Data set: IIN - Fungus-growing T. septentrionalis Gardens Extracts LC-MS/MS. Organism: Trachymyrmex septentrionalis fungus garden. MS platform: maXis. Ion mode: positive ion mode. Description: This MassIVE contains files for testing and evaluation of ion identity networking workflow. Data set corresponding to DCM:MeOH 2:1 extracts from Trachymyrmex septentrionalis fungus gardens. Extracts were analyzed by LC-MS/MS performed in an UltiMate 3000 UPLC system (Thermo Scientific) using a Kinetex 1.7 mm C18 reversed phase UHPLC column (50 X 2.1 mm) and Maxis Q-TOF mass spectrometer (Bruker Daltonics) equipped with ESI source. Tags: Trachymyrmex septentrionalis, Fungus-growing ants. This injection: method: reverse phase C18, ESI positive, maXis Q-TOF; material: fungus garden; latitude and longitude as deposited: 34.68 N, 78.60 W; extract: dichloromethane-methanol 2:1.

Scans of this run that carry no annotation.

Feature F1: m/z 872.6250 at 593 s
149.098 / 33;
179.079 / 34;
183.140 / 55;
184.071 / 37;
205.058 / 41;
243.197 / 37;
261.143 / 30;
261.213 / 32;
286.132 / 36;
288.160 / 32;
290.168 / 33;
315.146 / 28;
321.288 / 37;
334.166 / 52;
359.025 / 29;
362.156 / 99;
363.170 / 29;
382.174 / 44;
400.248 / 51;
420.143 / 46;
459.023 / 29;
473.308 / 32;
592.493 / 37;
616.451 / 35;
617.510 / 62;
618.518 / 33;
639.535 / 37;
703.356 / 36;
757.565 / 29;
761.508 / 62;
812.595 / 92;
813.651 / 54;
869.653 / 34;
870.581 / 124;
870.703 / 107;
872.623 / 999

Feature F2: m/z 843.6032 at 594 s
121.106 / 170;
135.122 / 110;
245.154 / 155;
251.157 / 234;
267.124 / 101;
295.166 / 103;
301.129 / 115;
323.163 / 310;
329.186 / 175;
346.070 / 126;
371.163 / 138;
395.236 / 111;
416.174 / 177;
435.289 / 123;
563.227 / 158;
565.251 / 143;
588.461 / 121;
588.883 / 131;
599.505 / 172;
619.299 / 108;
620.282 / 111;
649.465 / 170;
719.527 / 113;
756.443 / 116;
758.526 / 145;
762.592 / 157;
763.613 / 168;
782.581 / 108;
783.587 / 450;
784.586 / 288;
840.602 / 121;
841.145 / 113;
841.256 / 118;
841.573 / 152;
841.683 / 108;
843.598 / 999

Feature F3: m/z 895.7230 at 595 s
109.066 / 160;
169.129 / 131;
179.143 / 142;
214.034 / 144;
219.176 / 277;
235.179 / 146;
287.153 / 121;
296.105 / 152;
300.158 / 219;
326.073 / 232;
337.167 / 129;
362.161 / 486;
363.162 / 271;
379.161 / 152;
380.136 / 135;
380.176 / 227;
415.186 / 127;
435.239 / 133;
436.227 / 148;
437.242 / 138;
506.062 / 129;
563.219 / 327;
577.519 / 350;
599.501 / 346;
615.502 / 156;
619.291 / 196;
642.513 / 186;
655.513 / 138;
677.404 / 148;
732.590 / 125;
733.521 / 127;
817.049 / 152;
838.295 / 171;
865.549 / 125;
893.724 / 221;
895.736 / 999

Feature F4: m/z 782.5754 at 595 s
163.091 / 30;
184.075 / 999;
185.075 / 304;
186.071 / 52;
195.093 / 46;
198.125 / 52;
204.976 / 40;
206.018 / 49;
214.135 / 42;
222.093 / 49;
237.139 / 36;
251.138 / 31;
258.106 / 38;
259.063 / 29;
317.179 / 36;
325.216 / 50;
330.706 / 40;
332.206 / 35;
415.282 / 53;
417.297 / 40;
439.213 / 57;
504.253 / 53;
563.225 / 37;
572.414 / 36;
575.511 / 38;
580.379 / 44;
624.470 / 35;
645.965 / 49;
695.527 / 96;
695.575 / 76;
701.904 / 42;
756.533 / 39;
762.616 / 35;
778.540 / 73;
779.024 / 30;
780.542 / 78

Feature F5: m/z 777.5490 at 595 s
165.171 / 161;
184.073 / 749;
203.135 / 244;
207.146 / 140;
219.175 / 378;
236.149 / 212;
243.105 / 107;
249.083 / 123;
265.065 / 117;
267.087 / 345;
268.998 / 121;
285.095 / 240;
293.191 / 143;
297.143 / 130;
304.159 / 111;
336.306 / 131;
374.248 / 117;
463.238 / 150;
480.366 / 112;
498.375 / 110;
511.360 / 435;
533.281 / 149;
555.411 / 223;
556.434 / 171;
557.428 / 142;
561.343 / 118;
587.690 / 136;
603.388 / 180;
605.555 / 112;
606.409 / 149;
693.506 / 146;
715.491 / 123;
759.574 / 111;
774.593 / 621;
775.576 / 587;
777.553 / 999

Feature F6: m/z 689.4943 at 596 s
101.059 / 47;
139.076 / 54;
145.969 / 48;
181.039 / 48;
211.068 / 38;
216.184 / 43;
218.125 / 52;
221.042 / 39;
253.129 / 41;
283.293 / 56;
345.048 / 38;
346.176 / 48;
367.142 / 43;
391.173 / 96;
405.227 / 32;
440.353 / 34;
445.312 / 48;
451.118 / 39;
462.717 / 43;
465.198 / 61;
465.251 / 88;
466.234 / 32;
467.241 / 86;
503.311 / 43;
505.407 / 38;
524.964 / 41;
525.293 / 57;
575.501 / 67;
577.321 / 62;
577.369 / 340;
578.369 / 233;
578.418 / 37;
579.387 / 58;
651.021 / 36;
686.658 / 34;
689.491 / 999

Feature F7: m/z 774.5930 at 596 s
123.122 / 114;
163.107 / 145;
184.084 / 128;
195.005 / 143;
195.099 / 244;
199.028 / 118;
219.176 / 999;
222.093 / 115;
241.198 / 135;
249.066 / 135;
263.118 / 110;
265.072 / 119;
267.091 / 243;
293.187 / 283;
295.184 / 108;
339.309 / 108;
349.253 / 232;
374.271 / 115;
455.292 / 306;
511.354 / 711;
512.364 / 343;
513.366 / 172;
519.108 / 129;
546.794 / 107;
555.369 / 187;
555.415 / 276;
556.430 / 115;
557.423 / 205;
569.969 / 136;
577.528 / 170;
578.528 / 110;
653.043 / 117;
663.442 / 112;
771.624 / 399;
772.610 / 279;
774.601 / 999

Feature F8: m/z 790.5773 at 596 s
151.153 / 91;
163.146 / 68;
180.070 / 64;
184.076 / 62;
185.077 / 69;
237.227 / 81;
242.133 / 66;
266.822 / 106;
287.150 / 106;
342.181 / 74;
348.187 / 58;
355.069 / 90;
376.170 / 62;
380.173 / 67;
438.251 / 103;
439.252 / 70;
465.256 / 73;
483.286 / 86;
521.460 / 79;
548.389 / 69;
617.507 / 111;
617.853 / 71;
618.355 / 62;
618.484 / 74;
630.912 / 73;
678.398 / 97;
678.465 / 105;
678.501 / 85;
679.427 / 160;
680.349 / 73;
709.959 / 77;
759.580 / 80;
786.588 / 100;
787.577 / 124;
788.505 / 59;
790.584 / 999

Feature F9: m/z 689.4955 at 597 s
140.073 / 31;
161.130 / 27;
164.024 / 28;
164.158 / 38;
167.095 / 36;
174.100 / 36;
176.105 / 30;
195.111 / 30;
199.110 / 33;
201.168 / 27;
225.115 / 35;
264.241 / 24;
321.192 / 24;
335.113 / 29;
341.103 / 22;
353.119 / 43;
424.190 / 28;
435.327 / 28;
447.202 / 25;
449.087 / 22;
449.246 / 23;
465.248 / 51;
466.252 / 35;
505.344 / 24;
517.273 / 26;
522.996 / 28;
524.322 / 33;
577.366 / 331;
578.377 / 135;
579.377 / 75;
590.966 / 22;
644.193 / 23;
651.518 / 28;
667.629 / 24;
686.153 / 23;
689.492 / 999

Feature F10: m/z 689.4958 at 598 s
153.134 / 14;
173.090 / 19;
177.062 / 20;
203.011 / 13;
225.120 / 19;
231.069 / 16;
240.061 / 27;
270.205 / 22;
281.161 / 26;
297.065 / 17;
300.216 / 14;
361.191 / 15;
408.348 / 22;
409.288 / 24;
433.307 / 17;
453.318 / 14;
455.238 / 18;
465.255 / 56;
466.255 / 15;
482.997 / 14;
533.377 / 17;
534.385 / 21;
576.516 / 15;
577.375 / 254;
578.311 / 14;
578.376 / 26;
621.264 / 17;
627.372 / 17;
645.553 / 14;
685.589 / 14;
686.437 / 23;
686.466 / 22;
686.659 / 13;
687.521 / 13;
687.814 / 21;
689.494 / 999

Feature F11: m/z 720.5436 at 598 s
95.086 / 182;
153.078 / 118;
161.182 / 91;
173.983 / 102;
187.111 / 119;
216.146 / 185;
244.821 / 95;
260.128 / 182;
262.156 / 98;
280.151 / 96;
306.138 / 109;
308.138 / 129;
324.148 / 119;
333.132 / 92;
346.269 / 100;
364.297 / 90;
375.272 / 101;
384.165 / 111;
437.209 / 103;
461.204 / 219;
463.198 / 94;
480.485 / 137;
496.286 / 146;
497.288 / 101;
502.396 / 131;
530.392 / 128;
550.396 / 108;
608.421 / 273;
609.410 / 96;
610.422 / 146;
621.473 / 94;
641.504 / 111;
717.456 / 286;
718.450 / 439;
718.550 / 114;
720.542 / 999

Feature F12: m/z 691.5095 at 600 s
114.054 / 17;
158.970 / 14;
179.161 / 22;
241.085 / 13;
263.232 / 17;
297.055 / 15;
337.279 / 20;
404.285 / 24;
422.262 / 14;
447.245 / 18;
450.553 / 14;
453.014 / 24;
465.249 / 71;
467.260 / 74;
468.267 / 42;
495.092 / 19;
495.414 / 15;
517.457 / 17;
522.344 / 23;
533.377 / 14;
575.494 / 34;
577.308 / 15;
577.374 / 141;
578.376 / 62;
579.377 / 182;
580.388 / 117;
581.405 / 14;
592.887 / 17;
597.510 / 15;
628.759 / 16;
636.441 / 13;
658.883 / 13;
675.355 / 19;
689.292 / 18;
689.499 / 516;
691.512 / 999

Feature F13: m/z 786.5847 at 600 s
124.083 / 17;
126.002 / 21;
170.872 / 17;
175.136 / 24;
177.169 / 17;
184.043 / 20;
184.070 / 166;
185.070 / 26;
209.189 / 19;
219.171 / 32;
224.009 / 28;
244.128 / 21;
263.053 / 23;
281.105 / 23;
337.153 / 25;
350.178 / 21;
362.949 / 18;
388.757 / 22;
560.309 / 44;
562.330 / 78;
618.520 / 18;
672.445 / 31;
673.469 / 27;
674.465 / 94;
675.462 / 53;
675.541 / 22;
695.525 / 18;
696.513 / 26;
697.531 / 24;
698.550 / 20;
708.545 / 32;
716.180 / 31;
783.603 / 22;
784.491 / 33;
784.560 / 231;
786.578 / 999

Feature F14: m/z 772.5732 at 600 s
123.046 / 126;
139.076 / 95;
161.121 / 92;
166.110 / 68;
184.031 / 112;
184.112 / 97;
195.049 / 89;
195.099 / 159;
239.020 / 62;
255.150 / 128;
335.217 / 738;
336.218 / 140;
349.234 / 76;
350.235 / 76;
355.126 / 61;
379.280 / 74;
391.201 / 73;
391.282 / 463;
442.281 / 75;
494.335 / 68;
507.363 / 61;
512.348 / 84;
515.378 / 70;
518.391 / 74;
519.369 / 136;
549.041 / 93;
575.438 / 102;
602.466 / 61;
660.467 / 93;
686.453 / 87;
687.556 / 65;
739.416 / 61;
740.434 / 61;
770.527 / 63;
770.606 / 63;
772.571 / 999

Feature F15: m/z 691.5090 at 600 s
135.124 / 8;
137.133 / 13;
141.120 / 11;
148.106 / 9;
149.117 / 8;
161.162 / 10;
173.074 / 11;
313.257 / 8;
337.161 / 13;
337.271 / 10;
356.158 / 10;
401.227 / 9;
411.202 / 9;
412.207 / 11;
414.117 / 8;
449.257 / 15;
465.237 / 23;
466.250 / 8;
467.259 / 54;
476.977 / 11;
575.498 / 15;
577.048 / 10;
577.370 / 72;
578.379 / 49;
579.213 / 10;
579.385 / 177;
580.272 / 8;
580.385 / 48;
581.413 / 21;
597.488 / 16;
597.511 / 16;
633.308 / 11;
633.424 / 9;
636.216 / 10;
689.495 / 248;
691.512 / 999

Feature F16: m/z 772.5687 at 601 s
117.094 / 104;
148.077 / 91;
156.983 / 128;
194.129 / 250;
195.006 / 230;
203.141 / 101;
207.139 / 97;
223.159 / 105;
265.072 / 114;
272.271 / 99;
292.306 / 156;
299.064 / 142;
322.208 / 192;
335.224 / 715;
337.176 / 104;
349.238 / 111;
391.282 / 505;
392.277 / 114;
407.250 / 94;
461.198 / 109;
472.088 / 95;
491.209 / 129;
512.375 / 99;
533.408 / 150;
555.409 / 91;
575.436 / 112;
576.438 / 121;
586.375 / 125;
590.392 / 106;
599.498 / 105;
639.523 / 98;
660.439 / 99;
684.512 / 129;
687.505 / 149;
729.021 / 143;
772.567 / 999

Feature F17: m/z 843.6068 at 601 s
151.071 / 63;
173.077 / 76;
181.051 / 87;
183.049 / 93;
220.126 / 53;
277.157 / 56;
301.204 / 77;
305.146 / 120;
305.236 / 113;
333.115 / 56;
366.156 / 78;
415.163 / 73;
426.153 / 52;
445.351 / 55;
472.155 / 54;
532.409 / 61;
545.386 / 61;
591.526 / 57;
616.556 / 81;
619.265 / 57;
650.483 / 98;
653.434 / 64;
691.493 / 100;
761.603 / 61;
763.611 / 93;
775.298 / 80;
783.578 / 206;
784.489 / 55;
784.602 / 135;
785.346 / 60;
785.484 / 70;
785.599 / 114;
841.529 / 200;
841.562 / 190;
841.734 / 70;
843.603 / 999

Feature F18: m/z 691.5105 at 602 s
108.084 / 12;
117.955 / 15;
120.977 / 17;
135.120 / 11;
171.058 / 11;
205.030 / 16;
213.159 / 12;
222.018 / 10;
249.917 / 11;
271.139 / 11;
282.284 / 18;
349.051 / 12;
391.195 / 14;
404.239 / 13;
432.248 / 13;
436.265 / 13;
437.177 / 13;
465.245 / 65;
465.296 / 14;
466.250 / 48;
467.260 / 44;
468.268 / 29;
533.375 / 20;
548.480 / 15;
573.483 / 12;
576.513 / 29;
577.370 / 160;
578.374 / 71;
579.279 / 16;
579.384 / 225;
580.389 / 97;
597.396 / 11;
633.502 / 15;
635.474 / 15;
689.492 / 410;
691.510 / 999

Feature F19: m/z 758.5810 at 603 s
125.133 / 40;
144.107 / 40;
233.181 / 39;
236.152 / 225;
237.145 / 51;
404.242 / 47;
415.289 / 46;
431.255 / 197;
432.240 / 112;
475.297 / 42;
480.369 / 141;
498.380 / 874;
499.378 / 255;
500.388 / 70;
515.388 / 140;
516.374 / 112;
534.292 / 46;
543.377 / 83;
588.496 / 42;
589.485 / 40;
599.514 / 72;
621.493 / 72;
645.446 / 197;
646.457 / 98;
669.509 / 91;
671.523 / 702;
672.521 / 290;
673.528 / 42;
682.530 / 41;
684.556 / 144;
692.531 / 53;
699.516 / 58;
756.583 / 66;
756.999 / 66;
757.026 / 59;
758.588 / 999

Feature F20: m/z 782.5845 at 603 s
95.095 / 64;
184.075 / 999;
185.042 / 65;
185.077 / 135;
185.987 / 45;
193.000 / 51;
195.005 / 66;
246.152 / 51;
281.089 / 47;
291.143 / 92;
300.181 / 49;
336.141 / 55;
337.160 / 64;
338.273 / 46;
341.138 / 45;
391.254 / 193;
393.303 / 62;
475.127 / 51;
489.361 / 44;
500.315 / 44;
521.397 / 176;
522.401 / 57;
560.325 / 85;
562.331 / 101;
612.931 / 47;
659.956 / 51;
672.438 / 130;
674.466 / 96;
694.529 / 56;
695.517 / 107;
696.522 / 193;
697.534 / 79;
778.529 / 47;
779.570 / 45;
780.642 / 55;
782.596 / 75

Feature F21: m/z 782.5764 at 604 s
161.971 / 39;
167.977 / 31;
184.072 / 999;
184.139 / 39;
185.077 / 54;
207.998 / 41;
214.929 / 49;
274.138 / 36;
283.263 / 30;
297.091 / 31;
318.137 / 52;
336.148 / 30;
336.172 / 42;
353.179 / 30;
391.200 / 34;
391.254 / 91;
393.281 / 32;
439.207 / 36;
461.203 / 48;
466.177 / 35;
488.335 / 44;
502.392 / 34;
522.387 / 33;
541.446 / 36;
563.418 / 43;
613.475 / 34;
672.438 / 45;
674.396 / 32;
674.470 / 45;
675.521 / 37;
695.519 / 172;
696.538 / 98;
698.966 / 30;
710.548 / 39;
738.581 / 30;
780.574 / 97

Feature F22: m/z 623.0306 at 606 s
168.006 / 39;
204.976 / 75;
229.919 / 42;
245.940 / 52;
249.989 / 40;
267.935 / 60;
269.937 / 80;
274.932 / 61;
287.947 / 99;
289.944 / 86;
291.938 / 114;
311.951 / 90;
329.954 / 86;
331.954 / 121;
333.950 / 71;
351.961 / 63;
352.021 / 38;
352.946 / 52;
371.970 / 41;
373.962 / 63;
393.972 / 244;
395.967 / 129;
411.986 / 50;
413.980 / 173;
414.977 / 45;
415.972 / 148;
455.985 / 228;
456.991 / 60;
457.990 / 88;
475.990 / 260;
477.988 / 516;
478.985 / 48;
540.006 / 999;
541.013 / 139;
558.013 / 395;
623.034 / 857

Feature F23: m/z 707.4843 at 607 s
120.966 / 57;
131.090 / 40;
134.981 / 44;
149.167 / 35;
155.088 / 36;
157.017 / 41;
192.190 / 41;
209.116 / 37;
236.150 / 108;
237.117 / 49;
239.056 / 36;
288.180 / 33;
295.090 / 41;
300.013 / 33;
305.149 / 35;
325.204 / 80;
327.186 / 40;
335.157 / 61;
339.258 / 38;
367.287 / 34;
377.312 / 42;
455.358 / 37;
456.355 / 39;
472.360 / 135;
474.382 / 213;
475.434 / 36;
493.036 / 48;
550.307 / 37;
639.494 / 999;
640.499 / 389;
641.496 / 159;
661.434 / 60;
682.970 / 47;
686.146 / 40;
704.515 / 61;
705.533 / 196

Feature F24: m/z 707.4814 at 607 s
102.055 / 66;
109.113 / 106;
144.101 / 90;
157.096 / 72;
179.106 / 67;
207.025 / 63;
210.130 / 63;
236.150 / 136;
237.150 / 58;
252.209 / 58;
255.025 / 65;
261.161 / 63;
261.195 / 124;
266.127 / 89;
285.977 / 87;
287.159 / 73;
297.201 / 80;
325.199 / 117;
400.222 / 78;
446.345 / 98;
454.335 / 72;
456.372 / 118;
466.408 / 77;
472.365 / 328;
474.378 / 556;
475.371 / 150;
592.374 / 62;
599.493 / 70;
639.492 / 999;
640.501 / 350;
641.511 / 118;
641.574 / 71;
704.455 / 62;
704.997 / 74;
705.456 / 69;
705.524 / 319

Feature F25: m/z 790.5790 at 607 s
142.154 / 40;
182.079 / 41;
195.010 / 60;
235.100 / 38;
251.131 / 40;
261.080 / 38;
279.093 / 46;
290.068 / 33;
316.195 / 37;
323.154 / 50;
324.156 / 37;
335.267 / 37;
355.203 / 62;
377.187 / 41;
423.283 / 37;
445.258 / 37;
481.289 / 33;
522.252 / 39;
548.407 / 43;
574.384 / 47;
577.370 / 59;
607.383 / 38;
618.557 / 46;
639.491 / 62;
678.356 / 36;
678.437 / 72;
729.531 / 33;
732.619 / 33;
786.570 / 114;
786.631 / 54;
787.438 / 54;
787.580 / 66;
787.640 / 54;
788.521 / 44;
788.662 / 42;
790.583 / 999

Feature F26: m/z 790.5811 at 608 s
109.103 / 87;
168.145 / 80;
184.070 / 106;
192.001 / 146;
203.183 / 78;
216.985 / 110;
220.228 / 92;
229.143 / 66;
233.080 / 72;
236.151 / 88;
278.213 / 90;
293.038 / 77;
342.246 / 89;
352.004 / 70;
377.314 / 79;
437.375 / 69;
533.411 / 69;
548.371 / 105;
548.407 / 129;
549.407 / 72;
566.326 / 66;
579.533 / 82;
616.473 / 74;
639.497 / 80;
678.458 / 87;
724.979 / 80;
729.529 / 82;
732.564 / 69;
742.448 / 67;
786.590 / 258;
787.048 / 106;
787.090 / 77;
787.530 / 70;
787.606 / 72;
788.595 / 124;
790.588 / 999

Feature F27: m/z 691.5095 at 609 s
197.125 / 125;
239.240 / 49;
278.810 / 49;
324.152 / 80;
409.200 / 88;
433.185 / 95;
455.185 / 68;
459.347 / 76;
465.255 / 335;
465.397 / 70;
467.256 / 214;
469.178 / 52;
476.319 / 61;
520.333 / 149;
521.303 / 76;
524.451 / 73;
539.992 / 72;
563.461 / 73;
573.471 / 100;
575.516 / 88;
577.367 / 256;
578.357 / 47;
579.360 / 144;
580.389 / 280;
581.379 / 68;
595.457 / 50;
597.489 / 187;
605.453 / 91;
608.018 / 79;
613.455 / 65;
619.370 / 77;
647.460 / 54;
662.433 / 73;
672.503 / 111;
689.486 / 512;
691.508 / 999

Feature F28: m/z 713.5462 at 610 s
167.074 / 36;
175.033 / 52;
207.100 / 56;
218.794 / 32;
236.152 / 139;
239.233 / 47;
309.172 / 42;
313.273 / 45;
337.279 / 39;
373.218 / 36;
377.319 / 50;
412.381 / 40;
433.238 / 45;
433.260 / 40;
433.308 / 999;
434.308 / 341;
435.300 / 37;
437.198 / 49;
461.276 / 42;
472.366 / 82;
473.423 / 42;
474.374 / 223;
475.383 / 85;
530.431 / 35;
575.471 / 38;
576.504 / 39;
597.498 / 49;
599.497 / 49;
614.480 / 40;
640.519 / 41;
642.463 / 66;
695.530 / 54;
710.540 / 67;
710.594 / 273;
711.598 / 216;
713.553 / 458

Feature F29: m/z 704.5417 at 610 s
188.108 / 71;
190.130 / 139;
193.084 / 81;
217.125 / 81;
243.126 / 86;
245.120 / 190;
246.120 / 249;
263.135 / 79;
267.003 / 81;
269.164 / 79;
271.995 / 73;
276.165 / 141;
276.222 / 96;
282.136 / 85;
286.146 / 628;
287.148 / 212;
304.157 / 187;
322.165 / 553;
323.175 / 255;
350.155 / 254;
350.212 / 181;
351.163 / 96;
368.177 / 110;
377.328 / 71;
416.274 / 87;
434.296 / 354;
461.270 / 108;
462.286 / 224;
480.290 / 163;
554.249 / 71;
574.430 / 87;
592.405 / 112;
639.502 / 999;
639.749 / 81;
640.507 / 195;
704.545 / 453

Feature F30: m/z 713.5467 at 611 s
126.964 / 38;
161.133 / 37;
173.098 / 41;
174.099 / 28;
184.967 / 40;
236.151 / 91;
236.181 / 33;
280.228 / 33;
306.283 / 30;
357.235 / 32;
365.334 / 28;
411.264 / 41;
433.306 / 999;
433.384 / 31;
434.311 / 460;
435.311 / 151;
454.357 / 58;
458.963 / 32;
472.317 / 30;
472.358 / 54;
474.320 / 38;
474.385 / 202;
475.361 / 67;
477.380 / 34;
573.500 / 38;
600.526 / 38;
604.417 / 30;
641.496 / 32;
647.100 / 28;
671.437 / 29;
695.532 / 41;
697.507 / 36;
710.582 / 334;
711.510 / 34;
711.587 / 220;
713.542 / 606

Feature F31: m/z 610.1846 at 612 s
147.063 / 143;
149.048 / 284;
167.058 / 225;
168.065 / 57;
221.085 / 505;
222.084 / 53;
225.041 / 88;
226.039 / 73;
239.093 / 519;
267.000 / 306;
268.000 / 49;
268.988 / 50;
281.054 / 383;
282.050 / 98;
283.033 / 50;
285.009 / 531;
286.012 / 193;
286.999 / 46;
299.062 / 210;
300.069 / 111;
301.059 / 142;
326.966 / 55;
345.979 / 70;
353.276 / 45;
355.070 / 999;
356.067 / 405;
357.064 / 302;
358.068 / 79;
400.982 / 283;
415.042 / 72;
416.032 / 119;
418.989 / 107;
420.953 / 65;
433.045 / 62;
489.054 / 107;
505.313 / 52

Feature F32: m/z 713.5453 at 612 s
137.130 / 37;
145.095 / 40;
165.131 / 32;
167.998 / 34;
184.998 / 34;
189.095 / 42;
197.132 / 36;
217.099 / 41;
218.137 / 53;
236.099 / 34;
236.154 / 107;
237.082 / 42;
237.158 / 46;
257.203 / 38;
263.200 / 32;
342.228 / 34;
355.060 / 47;
376.316 / 43;
395.162 / 31;
433.228 / 35;
433.310 / 999;
434.311 / 252;
435.324 / 39;
461.202 / 39;
472.359 / 95;
473.354 / 61;
474.375 / 236;
475.381 / 43;
601.507 / 53;
650.007 / 44;
685.543 / 47;
695.522 / 35;
710.591 / 172;
711.016 / 36;
711.590 / 243;
713.547 / 475

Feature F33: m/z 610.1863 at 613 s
118.073 / 81;
149.046 / 296;
150.044 / 108;
157.031 / 78;
168.060 / 89;
170.098 / 79;
221.085 / 163;
239.091 / 209;
240.099 / 82;
241.092 / 74;
267.009 / 87;
281.051 / 184;
282.056 / 127;
283.043 / 67;
285.020 / 372;
286.026 / 160;
287.058 / 70;
299.063 / 386;
300.063 / 69;
326.968 / 159;
344.974 / 200;
346.970 / 118;
351.163 / 76;
355.071 / 999;
357.081 / 192;
358.069 / 136;
360.030 / 73;
382.005 / 81;
400.987 / 79;
416.013 / 70;
418.988 / 149;
420.099 / 107;
436.154 / 91;
456.934 / 107;
467.423 / 78;
608.558 / 88

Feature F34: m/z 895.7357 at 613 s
113.097 / 89;
135.121 / 80;
160.119 / 146;
224.930 / 130;
243.144 / 98;
261.220 / 92;
301.245 / 82;
319.221 / 95;
320.230 / 130;
362.159 / 72;
377.333 / 140;
401.321 / 114;
406.208 / 98;
440.236 / 111;
472.996 / 151;
502.366 / 86;
557.214 / 102;
560.273 / 83;
613.427 / 69;
615.503 / 102;
619.287 / 67;
637.488 / 95;
638.486 / 70;
639.509 / 178;
640.492 / 143;
641.494 / 161;
691.584 / 89;
726.093 / 82;
746.529 / 94;
756.584 / 92;
758.583 / 101;
758.623 / 203;
813.997 / 85;
891.850 / 91;
893.721 / 431;
895.745 / 999

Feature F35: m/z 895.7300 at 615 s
151.983 / 76;
226.913 / 74;
245.234 / 100;
280.932 / 74;
316.844 / 56;
319.221 / 121;
320.228 / 82;
321.243 / 75;
335.262 / 63;
400.911 / 73;
450.100 / 66;
467.376 / 52;
573.478 / 55;
575.482 / 60;
576.528 / 64;
577.512 / 77;
602.916 / 79;
603.529 / 84;
611.420 / 55;
637.476 / 174;
643.495 / 82;
671.508 / 71;
713.599 / 82;
713.635 / 60;
718.445 / 70;
723.526 / 122;
732.566 / 66;
758.576 / 71;
813.014 / 120;
825.707 / 55;
851.487 / 74;
880.563 / 83;
892.622 / 84;
893.586 / 56;
893.709 / 256;
895.742 / 999

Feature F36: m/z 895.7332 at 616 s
132.101 / 87;
173.084 / 81;
180.906 / 69;
220.035 / 79;
235.130 / 89;
238.906 / 76;
299.078 / 120;
301.223 / 180;
317.200 / 79;
319.219 / 272;
322.096 / 99;
353.261 / 117;
359.011 / 75;
508.992 / 75;
578.502 / 79;
599.484 / 107;
601.498 / 144;
603.532 / 72;
615.518 / 76;
617.512 / 139;
638.520 / 98;
639.505 / 69;
640.499 / 122;
640.543 / 100;
728.616 / 87;
756.474 / 86;
758.568 / 100;
759.651 / 80;
830.024 / 76;
891.600 / 75;
891.704 / 85;
893.338 / 87;
893.618 / 70;
893.719 / 460;
893.842 / 85;
895.730 / 999

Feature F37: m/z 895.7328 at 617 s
95.088 / 93;
237.071 / 52;
250.157 / 49;
319.232 / 178;
321.248 / 52;
321.273 / 61;
365.006 / 73;
391.278 / 56;
415.000 / 78;
500.008 / 52;
563.210 / 50;
577.505 / 73;
597.491 / 53;
602.417 / 87;
611.481 / 54;
613.478 / 89;
613.513 / 58;
637.471 / 84;
639.518 / 68;
640.510 / 64;
641.517 / 85;
657.030 / 51;
672.520 / 61;
705.303 / 63;
757.546 / 103;
758.576 / 73;
783.589 / 54;
789.978 / 90;
813.942 / 57;
837.344 / 95;
877.603 / 80;
892.150 / 52;
893.636 / 52;
893.732 / 243;
894.125 / 54;
895.736 / 999

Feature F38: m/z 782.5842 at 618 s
111.044 / 55;
142.122 / 65;
161.084 / 72;
166.057 / 69;
184.077 / 999;
185.076 / 99;
186.071 / 107;
188.120 / 57;
193.079 / 60;
207.998 / 40;
221.079 / 50;
283.128 / 44;
293.175 / 51;
308.176 / 62;
327.216 / 48;
354.166 / 39;
357.234 / 43;
415.287 / 47;
434.329 / 39;
444.342 / 74;
447.904 / 40;
462.205 / 71;
520.356 / 60;
575.588 / 85;
611.374 / 45;
613.473 / 49;
614.739 / 57;
693.512 / 117;
695.516 / 382;
696.530 / 115;
697.534 / 164;
739.424 / 108;
741.514 / 41;
779.990 / 51;
780.535 / 53;
782.583 / 159

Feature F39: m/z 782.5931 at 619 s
101.068 / 44;
124.998 / 49;
167.992 / 98;
184.074 / 999;
185.079 / 50;
244.137 / 49;
250.141 / 69;
288.941 / 63;
301.213 / 42;
313.082 / 61;
341.217 / 40;
344.253 / 40;
350.188 / 45;
393.305 / 86;
394.296 / 73;
415.275 / 91;
419.303 / 58;
434.313 / 49;
439.287 / 40;
463.363 / 42;
483.280 / 40;
493.157 / 46;
498.376 / 41;
563.374 / 68;
577.502 / 39;
591.363 / 52;
600.504 / 68;
617.500 / 56;
679.518 / 56;
695.521 / 205;
696.515 / 142;
700.711 / 53;
710.563 / 42;
779.452 / 53;
780.539 / 79;
782.585 / 208

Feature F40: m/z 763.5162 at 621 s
97.083 / 65;
98.075 / 60;
101.072 / 942;
102.076 / 49;
102.132 / 63;
129.986 / 70;
141.126 / 46;
162.115 / 47;
164.008 / 255;
236.110 / 50;
236.151 / 320;
237.148 / 76;
263.240 / 49;
352.147 / 54;
438.392 / 63;
480.376 / 63;
481.376 / 48;
495.262 / 75;
498.382 / 999;
499.385 / 167;
499.446 / 46;
501.398 / 56;
599.492 / 117;
607.396 / 54;
621.486 / 161;
622.454 / 57;
624.516 / 47;
664.324 / 47;
672.539 / 158;
673.541 / 82;
685.555 / 73;
719.479 / 56;
752.563 / 47;
759.616 / 46;
760.596 / 542;
761.606 / 523
